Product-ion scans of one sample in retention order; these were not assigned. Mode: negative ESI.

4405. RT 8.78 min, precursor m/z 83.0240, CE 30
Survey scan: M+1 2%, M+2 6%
61.3888: 34 | 66.9579: 52 | 73.7458: 36 |
83.0240: 999

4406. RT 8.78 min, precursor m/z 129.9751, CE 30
61.9872: 999

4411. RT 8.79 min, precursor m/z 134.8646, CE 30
54.0155: 25 | 56.0787: 25 | 58.0046: 23 |
62.0482: 27 | 99.9243: 26 | 134.8647: 999

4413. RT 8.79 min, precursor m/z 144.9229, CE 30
57.0524: 27 | 80.9946: 238 | 83.0488: 34 |
99.0803: 53 | 99.9251: 39 | 101.0603: 33 |
101.9510: 35 | 102.9228: 76 | 115.9198: 999 |
116.9200: 65

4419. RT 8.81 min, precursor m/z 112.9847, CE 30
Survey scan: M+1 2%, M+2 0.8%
68.9946: 999 | 112.9848: 33

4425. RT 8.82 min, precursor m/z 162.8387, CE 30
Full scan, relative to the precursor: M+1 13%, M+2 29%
61.9872: 999 | 66.0084: 83 | 115.9199: 110 |
116.9279: 125 | 118.0154: 140 | 118.9913: 266 |
162.8391: 849

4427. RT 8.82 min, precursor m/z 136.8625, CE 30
50.0245: 59 | 91.0704: 80 | 93.0335: 156 |
109.0513: 90 | 136.8624: 999

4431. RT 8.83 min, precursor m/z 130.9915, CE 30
61.9872: 999

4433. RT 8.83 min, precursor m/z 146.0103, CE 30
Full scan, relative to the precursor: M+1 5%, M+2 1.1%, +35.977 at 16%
61.9872: 999

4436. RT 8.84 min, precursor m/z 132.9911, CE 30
61.9871: 77 | 63.9914: 41 | 68.9946: 999 |
112.9848: 309 | 115.9199: 139

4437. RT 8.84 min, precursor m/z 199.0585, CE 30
60.9585: 24 | 61.9872: 999 | 82.9136: 28 |
85.8676: 27 | 116.8925: 32 | 136.8627: 45 |
164.8945: 52

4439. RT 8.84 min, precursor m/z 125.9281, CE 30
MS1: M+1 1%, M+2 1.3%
57.9744: 188 | 68.9606: 75 | 77.0393: 86 |
125.9282: 999

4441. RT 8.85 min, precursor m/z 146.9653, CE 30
61.9872: 999

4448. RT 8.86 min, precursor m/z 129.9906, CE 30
61.9872: 999

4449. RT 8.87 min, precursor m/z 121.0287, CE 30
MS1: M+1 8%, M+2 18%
61.9871: 400 | 85.9034: 62 | 93.0333: 66 |
121.0287: 999

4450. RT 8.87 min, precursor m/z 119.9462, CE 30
53.1678: 26 | 57.4842: 28 | 61.9872: 999 |
77.0627: 29 | 117.5094: 31

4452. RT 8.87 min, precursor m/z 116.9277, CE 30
59.0125: 8 | 66.0085: 41 | 73.0282: 15 |
84.8676: 6 | 90.0087: 8 | 99.9249: 260 |
100.9251: 13 | 116.9277: 999

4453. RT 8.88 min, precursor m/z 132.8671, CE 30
61.9871: 99 | 63.9914: 40 | 68.9946: 999 |
112.9848: 386 | 115.9198: 170 | 132.8673: 730

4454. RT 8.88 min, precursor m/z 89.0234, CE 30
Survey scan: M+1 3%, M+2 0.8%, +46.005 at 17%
51.6715: 34 | 74.2958: 49 | 76.5446: 44 |
89.0233: 999

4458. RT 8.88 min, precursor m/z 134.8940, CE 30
66.0085: 44 | 107.0945: 53 | 109.0511: 111 |
134.8939: 999

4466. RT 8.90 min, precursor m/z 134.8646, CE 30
57.9791: 20 | 116.1187: 24 | 134.8647: 999

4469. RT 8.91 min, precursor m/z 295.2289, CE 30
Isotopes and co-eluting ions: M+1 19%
61.9370: 123 | 106.9653: 156 | 147.0113: 141 |
164.8926: 228 | 164.9205: 192 | 164.9649: 170 |
295.2294: 999

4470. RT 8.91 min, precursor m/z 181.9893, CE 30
61.9872: 23 | 68.9946: 558 | 88.0018: 33 |
112.9847: 999

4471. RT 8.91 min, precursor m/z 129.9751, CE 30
61.9872: 999

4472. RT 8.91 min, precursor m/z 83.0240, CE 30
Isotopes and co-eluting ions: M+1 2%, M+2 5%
53.9738: 34 | 66.9580: 77 | 83.0240: 999

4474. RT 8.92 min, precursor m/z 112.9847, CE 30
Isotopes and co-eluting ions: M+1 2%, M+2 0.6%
68.9946: 999 | 112.9847: 33

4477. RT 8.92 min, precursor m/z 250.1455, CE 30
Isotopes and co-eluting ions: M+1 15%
65.9013: 6 | 68.9944: 37 | 112.9847: 56 |
127.8984: 8 | 137.9389: 7 | 152.8036: 7 |
164.9086: 24 | 164.9630: 8 | 198.9858: 8 |
250.1457: 999

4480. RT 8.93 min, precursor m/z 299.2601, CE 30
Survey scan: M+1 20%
50.9512: 69 | 80.0821: 73 | 156.0926: 94 |
164.9100: 149 | 199.8046: 88 | 205.1665: 93 |
229.7599: 91 | 236.2167: 104 | 273.2782: 93 |
299.2608: 999

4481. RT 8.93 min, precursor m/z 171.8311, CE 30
51.0011: 55 | 61.9871: 113 | 70.0597: 55 |
134.8646: 999 | 136.8622: 979 | 154.9464: 552 |
157.1630: 70 | 164.9022: 93 | 171.8323: 100

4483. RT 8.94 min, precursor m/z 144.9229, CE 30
75.9618: 33 | 78.9429: 53 | 80.9947: 411 |
83.0489: 71 | 99.0804: 86 | 101.9512: 78 |
115.9198: 999 | 118.0146: 46

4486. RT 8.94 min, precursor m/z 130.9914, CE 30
61.9872: 999

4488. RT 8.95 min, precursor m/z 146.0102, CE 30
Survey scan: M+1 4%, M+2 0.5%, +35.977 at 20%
61.9872: 999

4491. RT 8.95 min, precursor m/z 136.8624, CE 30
83.9011: 59 | 89.9898: 68 | 93.0334: 114 |
108.0209: 128 | 109.0513: 147 | 136.8623: 999

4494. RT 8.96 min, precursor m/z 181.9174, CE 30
61.9872: 42 | 68.9946: 546 | 88.0018: 38 |
112.9847: 999

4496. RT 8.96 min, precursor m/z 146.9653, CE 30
61.9872: 999

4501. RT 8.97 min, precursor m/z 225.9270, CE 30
61.9872: 999 | 164.8751: 82 | 164.9059: 132 |
225.9287: 80

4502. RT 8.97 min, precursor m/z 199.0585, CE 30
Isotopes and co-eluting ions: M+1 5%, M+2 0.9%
61.9872: 999 | 71.0450: 38 | 136.8615: 41 |
164.9058: 67

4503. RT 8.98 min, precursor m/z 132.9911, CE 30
61.9871: 76 | 63.9914: 77 | 68.9946: 999 |
112.9847: 288 | 115.9198: 112

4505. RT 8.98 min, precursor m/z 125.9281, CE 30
57.9744: 143 | 76.0354: 72 | 83.0201: 75 |
83.9514: 85 | 125.9280: 999

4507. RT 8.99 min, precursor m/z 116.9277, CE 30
59.0124: 7 | 66.0085: 32 | 67.9839: 6 |
73.0285: 9 | 90.0086: 14 | 99.9249: 258 |
100.9250: 14 | 116.9277: 999

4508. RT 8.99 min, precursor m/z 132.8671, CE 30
61.9871: 82 | 63.9914: 87 | 68.9946: 999 |
112.9848: 329 | 115.9200: 159 | 132.8672: 778

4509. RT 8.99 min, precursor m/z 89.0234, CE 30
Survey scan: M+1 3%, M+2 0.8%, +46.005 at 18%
59.0127: 41 | 66.0511: 49 | 71.0126: 50 |
82.8883: 43 | 89.0234: 999

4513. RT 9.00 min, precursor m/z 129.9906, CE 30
61.9872: 999

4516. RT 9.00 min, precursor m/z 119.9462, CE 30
61.9872: 999 | 63.0069: 25 | 93.6001: 30 |
112.3872: 33 | 113.5308: 36

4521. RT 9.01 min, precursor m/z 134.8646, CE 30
76.4031: 20 | 89.6791: 26 | 106.1043: 21 |
109.5001: 25 | 134.8647: 999

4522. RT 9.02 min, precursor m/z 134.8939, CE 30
50.9233: 29 | 93.0200: 34 | 134.8938: 999

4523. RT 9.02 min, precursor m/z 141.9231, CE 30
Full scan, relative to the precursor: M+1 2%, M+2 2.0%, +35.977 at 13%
77.9462: 41 | 82.9115: 49 | 99.9248: 999 |
100.9250: 59 | 111.9166: 38 | 129.0415: 39 |
141.9230: 99

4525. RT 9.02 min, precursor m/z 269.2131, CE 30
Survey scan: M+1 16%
59.0126: 130 | 164.9099: 120 | 223.2078: 109 |
269.2130: 999

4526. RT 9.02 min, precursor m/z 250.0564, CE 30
54.0567: 70 | 68.9944: 671 | 112.9845: 999 |
131.0096: 100 | 164.8578: 114 | 164.9093: 192

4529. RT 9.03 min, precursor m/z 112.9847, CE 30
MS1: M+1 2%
68.9946: 999 | 112.9850: 28

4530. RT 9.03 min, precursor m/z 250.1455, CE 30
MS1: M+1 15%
68.9946: 112 | 112.9847: 141 | 142.0034: 25 |
164.8980: 38 | 242.8735: 25 | 250.1454: 999

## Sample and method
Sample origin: Homo sapiens
Acquired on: Thermo Q Exactive Orbitrap
Sample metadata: material: cultured cells; treatment: normoxia (control); time: 24 h; method: negative mode, reversed phase; strain: T24 bladder cancer cell line; sample source: T24 cells
Dataset: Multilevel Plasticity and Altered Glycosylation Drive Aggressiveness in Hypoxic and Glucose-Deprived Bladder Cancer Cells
